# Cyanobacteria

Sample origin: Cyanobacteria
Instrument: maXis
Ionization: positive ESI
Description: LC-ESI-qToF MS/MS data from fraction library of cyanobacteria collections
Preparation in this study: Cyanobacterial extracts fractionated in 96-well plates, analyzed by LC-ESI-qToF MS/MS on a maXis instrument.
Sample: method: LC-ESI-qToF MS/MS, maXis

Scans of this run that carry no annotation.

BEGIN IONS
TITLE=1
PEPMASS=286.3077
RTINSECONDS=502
181.202 6
220.938 12
222.044 6
268.311 5
274.032 6
278.873 5
284.079 6
284.286 6
284.336 5
286.311 100
END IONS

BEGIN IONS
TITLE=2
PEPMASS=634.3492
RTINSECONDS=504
308.148 5
324.144 5
344.219 4
380.168 12
458.285 4
476.296 10
548.320 23
549.321 7
590.325 5
634.356 100
END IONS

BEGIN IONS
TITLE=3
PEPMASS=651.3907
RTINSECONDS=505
330.167 17
331.170 3
344.222 5
427.222 27
428.223 5
476.300 8
564.288 5
606.319 2
648.428 3
651.398 100
END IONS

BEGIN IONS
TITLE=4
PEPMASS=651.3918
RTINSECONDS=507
176.067 1
330.168 13
331.171 3
344.219 3
362.228 2
427.222 22
428.224 5
476.298 4
477.299 1
651.400 100
END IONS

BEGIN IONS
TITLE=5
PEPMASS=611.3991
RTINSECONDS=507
189.164 10
194.122 11
276.229 14
302.164 20
405.236 12
508.321 20
594.361 100
595.370 24
596.368 13
611.405 47
END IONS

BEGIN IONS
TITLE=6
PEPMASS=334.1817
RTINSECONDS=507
232.068 4
233.067 5
250.077 4
250.109 4
268.087 8
304.105 5
321.122 4
325.178 17
325.684 14
334.186 100
END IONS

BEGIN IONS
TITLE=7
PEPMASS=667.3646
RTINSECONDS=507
123.085 8
141.097 8
148.112 9
278.279 8
301.173 7
443.193 22
444.216 9
664.938 7
665.379 11
667.369 100
END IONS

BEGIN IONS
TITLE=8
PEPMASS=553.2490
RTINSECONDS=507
133.070 10
216.934 11
299.198 14
305.161 12
316.304 11
335.193 11
414.218 11
419.181 22
550.262 12
553.257 100
END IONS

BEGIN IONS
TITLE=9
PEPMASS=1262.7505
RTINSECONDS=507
548.316 14
549.323 4
590.326 10
591.333 6
634.357 100
635.358 31
636.360 14
651.397 42
652.402 15
653.401 10
END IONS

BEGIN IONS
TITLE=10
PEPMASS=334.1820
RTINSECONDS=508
222.080 2
232.063 3
250.076 5
268.086 3
269.096 2
286.094 3
325.180 16
325.682 11
326.185 5
334.187 100
END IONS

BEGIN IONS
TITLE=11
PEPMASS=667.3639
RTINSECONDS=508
219.174 6
226.952 5
276.237 6
366.273 5
381.170 6
410.306 5
443.186 10
444.189 6
463.323 5
667.370 100
END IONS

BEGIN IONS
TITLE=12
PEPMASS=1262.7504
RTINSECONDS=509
548.320 23
550.318 9
590.329 12
591.341 10
611.402 9
612.408 9
634.357 100
635.358 43
651.399 56
652.396 16
END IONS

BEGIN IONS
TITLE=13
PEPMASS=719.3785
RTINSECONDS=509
226.953 8
330.168 15
366.257 7
398.155 8
427.218 29
428.227 13
476.295 7
651.397 100
652.400 48
653.408 8
END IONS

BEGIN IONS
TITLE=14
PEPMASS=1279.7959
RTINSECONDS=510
332.179 4
495.174 4
512.224 4
647.393 4
651.301 4
651.397 100
652.404 31
652.960 4
653.406 18
782.729 4
END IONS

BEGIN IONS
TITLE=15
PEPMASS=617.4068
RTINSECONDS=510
261.188 7
296.182 27
297.185 10
362.229 8
393.235 50
394.241 12
458.279 8
476.297 21
477.306 7
617.413 100
END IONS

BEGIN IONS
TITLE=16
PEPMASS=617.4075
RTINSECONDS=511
176.068 2
296.184 13
297.186 2
308.147 2
393.236 19
394.241 4
458.295 2
476.298 6
477.300 1
617.413 100
END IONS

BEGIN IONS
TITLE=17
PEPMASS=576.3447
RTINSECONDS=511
176.069 14
177.068 3
255.120 19
309.132 3
350.152 3
352.173 37
353.175 10
354.178 3
476.281 3
576.351 100
END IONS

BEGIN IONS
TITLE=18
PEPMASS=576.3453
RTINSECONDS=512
176.068 3
255.119 7
256.125 1
309.131 1
344.220 1
350.158 1
352.173 15
353.175 4
408.203 1
576.351 100
END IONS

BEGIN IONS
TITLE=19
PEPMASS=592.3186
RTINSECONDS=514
111.086 4
160.133 8
230.146 4
277.154 4
371.253 7
436.306 4
577.420 100
578.421 35
589.403 8
592.324 64
END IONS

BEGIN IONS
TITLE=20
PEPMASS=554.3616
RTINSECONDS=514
245.050 5
247.176 6
269.187 5
276.240 5
439.316 5
493.395 6
536.360 100
536.606 5
537.363 38
538.368 9
END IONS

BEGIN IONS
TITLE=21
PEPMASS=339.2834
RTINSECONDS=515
308.170 6
308.192 6
317.190 7
318.189 10
324.028 5
326.192 12
326.702 10
337.235 33
337.324 5
339.286 100
END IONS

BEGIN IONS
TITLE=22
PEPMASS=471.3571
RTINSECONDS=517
199.997 50
217.201 47
217.906 52
266.120 48
290.927 47
327.308 56
390.266 48
399.951 53
423.244 100
468.542 47
END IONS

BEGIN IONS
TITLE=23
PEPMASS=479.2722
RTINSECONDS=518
78.907 11
133.091 11
162.938 11
205.048 10
212.130 13
243.946 13
251.123 13
418.703 11
477.306 12
479.277 100
END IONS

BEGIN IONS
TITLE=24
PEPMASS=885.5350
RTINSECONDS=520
464.189 18
490.279 21
548.322 20
558.327 17
769.421 100
770.426 62
771.420 20
864.535 27
867.524 21
885.538 94
END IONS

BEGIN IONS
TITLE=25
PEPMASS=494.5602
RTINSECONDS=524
232.889 11
242.292 10
249.178 8
288.922 10
360.257 8
443.181 9
452.231 10
491.406 21
492.412 8
494.565 100
END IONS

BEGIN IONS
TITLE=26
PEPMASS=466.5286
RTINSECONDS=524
125.100 81
243.294 80
291.219 97
292.169 100
335.919 85
402.231 76
415.406 76
424.129 81
442.193 81
464.391 88
END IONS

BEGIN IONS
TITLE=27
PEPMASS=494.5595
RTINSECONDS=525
158.966 7
173.128 7
220.933 10
226.948 7
240.270 7
286.001 8
288.919 17
359.142 7
491.405 10
494.566 100
END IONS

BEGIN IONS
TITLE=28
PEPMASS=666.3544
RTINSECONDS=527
158.964 18
305.182 15
322.237 15
345.130 18
442.183 45
646.465 17
662.430 17
663.388 17
663.452 28
666.361 100
END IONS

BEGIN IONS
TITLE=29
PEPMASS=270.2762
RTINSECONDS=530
125.987 65
157.053 56
158.974 55
163.149 56
205.044 56
217.090 64
226.222 51
236.162 53
247.268 85
248.163 100
END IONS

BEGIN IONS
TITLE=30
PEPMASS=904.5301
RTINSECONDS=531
336.140 13
380.163 20
408.161 31
464.187 38
548.316 63
549.321 25
788.408 12
790.428 14
902.522 12
904.536 100
END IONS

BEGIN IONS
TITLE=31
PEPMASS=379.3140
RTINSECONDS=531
117.072 4
152.118 4
160.125 4
296.196 7
301.214 4
313.207 11
331.215 15
359.900 6
373.280 5
379.317 100
END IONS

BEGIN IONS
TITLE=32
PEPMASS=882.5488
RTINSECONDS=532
302.158 35
408.162 73
508.326 100
509.327 26
524.319 26
562.291 25
629.378 29
713.403 42
864.543 31
865.553 31
END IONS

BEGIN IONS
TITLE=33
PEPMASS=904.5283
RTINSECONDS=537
408.160 43
464.188 30
548.318 44
549.324 18
564.321 14
650.386 13
733.398 12
734.403 13
788.413 20
904.540 100
END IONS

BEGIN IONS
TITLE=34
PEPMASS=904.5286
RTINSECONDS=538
324.135 26
408.161 39
464.185 57
465.197 24
548.318 50
788.416 42
789.427 19
790.429 38
902.522 41
904.536 100
END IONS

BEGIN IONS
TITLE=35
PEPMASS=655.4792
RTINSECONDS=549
239.114 11
307.205 10
344.213 11
365.218 11
374.265 10
415.126 11
536.879 10
581.291 10
642.751 11
655.487 100
END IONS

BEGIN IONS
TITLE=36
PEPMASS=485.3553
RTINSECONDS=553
109.102 6
158.969 6
226.949 6
270.976 6
273.818 6
282.903 6
482.807 6
483.336 15
483.372 7
485.359 100
END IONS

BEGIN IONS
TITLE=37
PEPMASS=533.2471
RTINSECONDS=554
431.215 81
461.266 99
473.217 96
505.255 84
506.247 71
529.369 100
530.420 74
530.519 86
531.376 95
531.545 77
END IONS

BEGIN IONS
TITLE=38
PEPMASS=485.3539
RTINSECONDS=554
133.088 4
149.063 5
353.301 4
405.679 4
442.186 4
443.263 5
444.191 5
473.766 4
482.293 5
485.358 100
END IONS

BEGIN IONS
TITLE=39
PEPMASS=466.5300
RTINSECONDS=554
135.061 5
177.090 6
227.157 6
228.217 6
242.278 6
319.256 5
332.176 5
438.750 5
445.364 8
466.533 100
END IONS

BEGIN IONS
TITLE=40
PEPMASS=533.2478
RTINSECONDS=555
70.910 11
165.090 10
250.133 10
305.193 10
460.224 14
461.276 17
474.244 15
475.247 13
530.528 19
533.251 100
END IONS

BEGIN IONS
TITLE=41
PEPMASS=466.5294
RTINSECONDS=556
119.083 8
138.024 7
243.287 8
343.324 7
382.181 7
424.239 15
425.338 8
446.385 9
450.480 7
466.535 100
END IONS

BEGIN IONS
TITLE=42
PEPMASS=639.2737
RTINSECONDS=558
226.952 6
508.279 7
535.268 5
551.264 6
552.273 9
561.245 8
579.256 5
621.266 8
637.468 5
639.279 100
END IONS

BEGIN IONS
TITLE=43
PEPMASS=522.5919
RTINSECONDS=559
177.111 6
249.140 6
270.317 9
288.913 7
309.117 6
454.341 6
463.268 6
484.260 5
498.502 6
522.597 100
END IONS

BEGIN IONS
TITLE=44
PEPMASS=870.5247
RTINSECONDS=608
372.255 19
380.171 27
413.263 24
476.298 24
480.548 59
481.555 19
495.297 42
496.308 28
548.322 100
549.316 29
END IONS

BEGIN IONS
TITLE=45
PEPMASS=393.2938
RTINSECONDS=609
145.101 8
147.116 5
149.023 60
150.027 12
159.116 6
167.034 11
229.195 6
255.216 6
391.264 6
393.297 100
END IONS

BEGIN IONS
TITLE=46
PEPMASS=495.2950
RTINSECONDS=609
158.962 7
172.114 4
226.953 21
242.280 6
243.290 5
360.323 4
393.294 7
436.497 4
492.546 9
495.300 100
END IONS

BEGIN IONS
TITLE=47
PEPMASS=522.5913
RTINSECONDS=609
243.079 2
249.268 3
270.320 5
271.321 2
413.262 5
489.301 3
507.384 2
514.081 3
520.587 5
522.597 100
END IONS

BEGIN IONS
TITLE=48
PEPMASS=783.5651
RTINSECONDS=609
158.964 10
226.954 7
281.173 7
301.146 8
390.263 13
393.297 100
394.299 31
395.306 9
413.266 68
414.272 16
END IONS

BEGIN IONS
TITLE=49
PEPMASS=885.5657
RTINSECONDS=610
380.176 10
413.267 48
414.273 12
494.566 45
495.301 100
495.567 24
496.301 34
497.304 9
548.319 21
885.570 11
END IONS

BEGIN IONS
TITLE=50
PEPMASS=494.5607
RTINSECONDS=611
158.967 7
226.951 5
242.284 3
270.323 5
288.926 3
360.320 7
361.334 3
453.367 3
471.798 2
494.566 100
END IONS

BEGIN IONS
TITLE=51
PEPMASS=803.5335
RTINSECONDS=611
226.955 11
301.140 18
325.861 7
330.169 8
339.118 8
413.265 100
414.269 21
466.535 20
467.535 9
539.455 8
END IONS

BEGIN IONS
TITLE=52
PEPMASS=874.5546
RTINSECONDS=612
380.168 18
476.298 20
477.305 16
548.319 69
549.326 29
650.398 9
870.532 10
871.536 11
872.542 13
874.563 100
END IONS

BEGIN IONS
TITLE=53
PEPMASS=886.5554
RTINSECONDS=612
324.145 10
380.168 20
476.297 25
548.319 100
549.320 34
550.324 13
562.298 5
566.335 7
662.392 6
886.566 62
END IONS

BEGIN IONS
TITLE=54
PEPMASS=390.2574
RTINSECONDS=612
95.087 9
149.023 19
166.085 18
186.892 6
220.934 8
257.107 8
258.919 6
262.177 6
387.217 7
390.263 100
END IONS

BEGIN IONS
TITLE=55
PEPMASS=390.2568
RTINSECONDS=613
88.105 25
149.023 100
150.019 30
166.083 53
223.107 25
238.730 34
240.881 28
252.870 22
279.157 31
388.252 29
END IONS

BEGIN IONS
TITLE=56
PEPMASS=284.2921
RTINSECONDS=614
153.033 2
182.190 2
193.141 2
204.040 2
226.216 2
233.898 2
266.282 2
267.293 2
282.277 2
284.296 100
END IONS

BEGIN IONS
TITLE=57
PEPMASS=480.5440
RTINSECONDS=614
153.023 6
176.008 6
184.032 7
242.284 8
394.254 10
413.257 8
444.812 7
454.875 7
463.285 7
480.550 100
END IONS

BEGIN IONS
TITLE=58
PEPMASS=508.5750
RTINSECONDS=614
137.114 9
188.107 11
226.955 12
296.298 9
306.892 11
319.000 8
329.244 9
447.355 10
462.895 8
508.582 100
END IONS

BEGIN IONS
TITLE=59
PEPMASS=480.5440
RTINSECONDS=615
170.008 5
181.050 10
186.122 6
287.805 5
302.120 6
350.181 5
392.814 5
405.226 6
463.356 5
480.550 100
END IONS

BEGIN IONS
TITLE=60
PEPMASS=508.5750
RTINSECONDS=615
162.993 7
241.246 7
268.306 7
271.334 7
306.896 10
336.802 7
441.284 17
487.828 7
506.545 7
508.580 100
END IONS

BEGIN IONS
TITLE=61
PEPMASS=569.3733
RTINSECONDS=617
158.964 10
161.016 8
226.952 47
235.137 9
294.939 15
317.182 9
362.930 51
363.928 12
430.919 38
569.379 100
END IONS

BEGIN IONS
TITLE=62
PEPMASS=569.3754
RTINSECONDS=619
158.962 24
226.951 100
227.954 20
235.131 24
362.924 37
363.928 16
430.912 22
566.434 16
567.626 14
569.380 81
END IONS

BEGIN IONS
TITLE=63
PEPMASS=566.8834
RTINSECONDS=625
197.125 14
226.951 100
235.131 15
294.939 18
362.926 42
378.888 11
430.916 61
498.898 14
534.372 11
566.884 11
END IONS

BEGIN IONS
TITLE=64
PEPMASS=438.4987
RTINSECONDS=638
170.013 2
175.955 2
195.065 2
202.006 2
242.279 2
257.301 2
325.258 2
396.067 2
406.725 2
438.502 100
END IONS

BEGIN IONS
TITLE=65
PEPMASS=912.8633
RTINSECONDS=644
148.007 10
226.950 20
306.891 10
362.925 14
421.153 9
430.925 9
494.564 100
495.567 46
496.584 13
512.886 10
END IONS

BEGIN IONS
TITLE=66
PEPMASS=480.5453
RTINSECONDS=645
140.139 6
140.958 7
200.236 7
341.353 6
370.397 7
412.041 6
414.314 7
441.298 32
442.294 12
480.550 100
END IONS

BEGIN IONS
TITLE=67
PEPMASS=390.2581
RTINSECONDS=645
166.082 13
194.113 8
222.111 7
252.880 22
254.877 10
277.137 9
347.778 9
368.775 8
368.828 8
390.260 100
END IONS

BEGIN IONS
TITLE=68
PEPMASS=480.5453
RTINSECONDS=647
158.964 9
164.043 4
256.304 4
257.308 5
258.763 4
294.103 4
441.293 24
442.309 7
443.311 5
480.551 100
END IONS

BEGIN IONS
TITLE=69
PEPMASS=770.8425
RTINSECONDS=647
158.966 39
226.951 100
362.928 26
422.888 10
425.372 11
430.918 26
498.902 31
566.889 28
634.874 13
768.341 12
END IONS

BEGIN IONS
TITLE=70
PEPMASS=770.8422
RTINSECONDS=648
158.965 30
226.951 100
362.932 13
430.917 43
441.302 13
498.904 30
500.906 12
566.889 44
634.886 13
770.852 14
END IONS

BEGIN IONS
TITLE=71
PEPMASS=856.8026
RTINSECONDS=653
158.963 10
174.938 6
226.953 10
315.162 8
430.913 6
438.504 29
439.510 13
441.298 100
442.301 22
494.561 9
END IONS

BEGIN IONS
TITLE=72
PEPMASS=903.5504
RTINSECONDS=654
226.951 100
362.926 17
430.916 30
441.305 15
566.892 37
575.272 15
634.876 20
661.294 14
702.859 29
899.595 16
END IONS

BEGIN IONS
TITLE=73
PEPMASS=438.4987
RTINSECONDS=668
158.961 2
214.234 2
270.308 2
293.192 2
316.162 3
369.204 2
371.169 3
435.205 2
436.501 2
438.502 100
END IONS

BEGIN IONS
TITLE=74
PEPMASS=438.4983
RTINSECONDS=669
122.070 3
232.906 2
268.994 2
271.740 2
315.175 2
371.177 4
406.705 2
435.352 2
436.251 2
438.503 100
END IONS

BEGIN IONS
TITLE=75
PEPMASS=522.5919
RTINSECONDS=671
270.315 2
320.866 3
362.922 2
388.852 2
390.867 2
456.840 2
519.343 2
520.583 7
520.804 1
522.598 100
END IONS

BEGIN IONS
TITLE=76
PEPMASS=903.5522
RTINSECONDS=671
158.967 12
226.952 100
362.924 12
430.917 23
460.231 14
566.887 18
661.304 19
662.306 14
770.853 11
903.553 14
END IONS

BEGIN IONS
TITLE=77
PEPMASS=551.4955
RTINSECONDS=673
144.051 10
226.947 24
262.202 7
441.215 18
464.516 8
497.278 100
497.475 9
498.275 21
509.353 9
548.357 7
END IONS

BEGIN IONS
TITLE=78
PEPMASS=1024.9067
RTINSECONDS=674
226.951 21
447.914 10
494.564 100
495.394 12
495.566 78
496.573 26
566.890 12
976.267 14
984.262 12
1024.901 17
END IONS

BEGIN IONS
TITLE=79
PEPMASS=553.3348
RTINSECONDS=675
174.062 6
226.949 7
441.211 6
442.223 6
497.279 100
498.280 34
499.283 18
550.639 8
551.500 8
551.619 6
END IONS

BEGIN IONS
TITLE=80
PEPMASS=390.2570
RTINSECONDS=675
151.074 5
166.073 6
166.091 5
184.898 8
222.112 5
252.882 5
343.176 7
388.349 7
388.396 6
390.262 100
END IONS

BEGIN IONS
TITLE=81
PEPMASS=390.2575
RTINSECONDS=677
166.083 16
176.066 5
202.012 5
320.864 8
323.229 6
388.245 5
388.286 5
390.261 100
END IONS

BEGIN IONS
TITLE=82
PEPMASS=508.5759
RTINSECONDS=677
184.892 6
315.163 6
407.376 6
441.295 9
453.780 7
469.368 7
489.805 6
506.439 6
506.613 7
508.579 100
END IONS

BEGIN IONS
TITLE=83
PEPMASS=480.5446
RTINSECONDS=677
256.299 7
270.308 7
343.213 7
370.042 7
385.128 8
414.271 7
441.294 18
442.301 14
446.311 8
480.551 100
END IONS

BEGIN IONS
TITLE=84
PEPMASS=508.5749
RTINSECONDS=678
158.969 3
256.299 6
303.175 4
308.889 3
438.508 3
441.299 6
488.425 3
506.523 6
506.563 11
508.580 100
END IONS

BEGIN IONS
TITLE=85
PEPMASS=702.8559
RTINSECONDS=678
158.965 52
226.950 100
227.957 12
362.929 29
430.915 89
494.564 12
498.902 28
499.884 12
566.887 25
617.763 13
END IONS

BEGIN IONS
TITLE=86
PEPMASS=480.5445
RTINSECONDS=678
226.949 5
240.263 5
254.286 6
255.284 7
271.323 6
441.297 21
442.300 7
474.979 6
478.791 6
480.547 100
END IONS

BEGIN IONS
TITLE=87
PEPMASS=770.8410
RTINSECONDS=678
158.965 43
226.951 100
362.927 29
430.912 31
498.901 40
566.886 36
592.414 13
634.874 28
663.487 11
768.487 12
END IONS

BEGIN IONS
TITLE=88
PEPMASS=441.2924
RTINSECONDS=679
95.019 5
308.878 5
346.792 11
361.424 5
409.266 6
438.303 6
438.501 83
439.290 5
439.506 66
441.297 100
END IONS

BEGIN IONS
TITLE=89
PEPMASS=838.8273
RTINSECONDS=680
158.965 22
226.952 100
294.939 18
362.925 21
430.918 16
498.909 14
498.958 12
566.888 40
702.861 17
770.854 20
END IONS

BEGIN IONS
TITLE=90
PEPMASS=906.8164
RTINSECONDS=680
158.964 15
226.952 100
294.934 16
362.922 27
494.567 25
498.893 16
634.876 35
702.857 16
770.845 17
903.562 16
END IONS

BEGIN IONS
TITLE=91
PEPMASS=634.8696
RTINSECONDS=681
158.967 35
221.177 11
226.953 85
362.927 100
430.913 78
431.909 18
498.901 18
509.304 31
566.879 14
598.397 13
END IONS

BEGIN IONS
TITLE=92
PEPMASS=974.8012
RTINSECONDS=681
158.963 15
226.951 100
363.930 19
430.912 31
498.913 18
634.879 24
702.870 16
770.841 18
838.829 20
971.617 19
END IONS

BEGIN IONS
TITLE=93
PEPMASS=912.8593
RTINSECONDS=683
158.963 14
183.139 9
226.950 38
226.988 10
362.927 14
437.179 15
494.564 100
495.565 46
496.571 14
787.697 9
END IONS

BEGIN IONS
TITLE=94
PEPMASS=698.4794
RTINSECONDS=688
146.120 10
226.951 100
277.154 10
430.914 46
559.332 10
566.890 21
634.890 13
694.525 12
695.531 10
698.486 32
END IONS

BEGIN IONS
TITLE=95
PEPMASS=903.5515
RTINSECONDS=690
158.965 21
226.950 100
362.924 29
566.874 19
634.881 23
635.880 12
702.860 18
770.849 15
838.839 13
903.563 18
END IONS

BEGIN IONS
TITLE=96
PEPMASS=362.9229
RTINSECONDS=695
159.041 52
197.147 8
227.061 100
228.068 6
293.353 6
295.077 11
319.199 8
360.410 8
361.313 6
361.371 7
END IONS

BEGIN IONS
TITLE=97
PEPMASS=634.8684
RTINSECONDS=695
159.040 49
227.062 100
228.059 11
363.101 62
431.121 55
432.121 12
499.137 24
632.861 32
632.922 11
634.877 18
END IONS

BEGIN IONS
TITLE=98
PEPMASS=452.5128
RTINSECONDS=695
185.978 54
199.224 88
215.189 59
229.064 65
338.017 61
363.019 74
385.442 54
415.357 57
416.978 100
450.954 91
END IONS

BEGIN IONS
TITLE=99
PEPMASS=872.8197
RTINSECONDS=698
91.019 10
159.042 18
227.061 100
363.102 19
431.126 20
499.147 14
567.158 13
635.179 20
703.200 16
871.172 11
END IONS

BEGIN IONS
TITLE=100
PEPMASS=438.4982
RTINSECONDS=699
184.984 66
186.979 66
218.964 80
282.317 100
300.317 75
310.935 80
325.868 83
327.141 72
374.369 98
436.667 81
END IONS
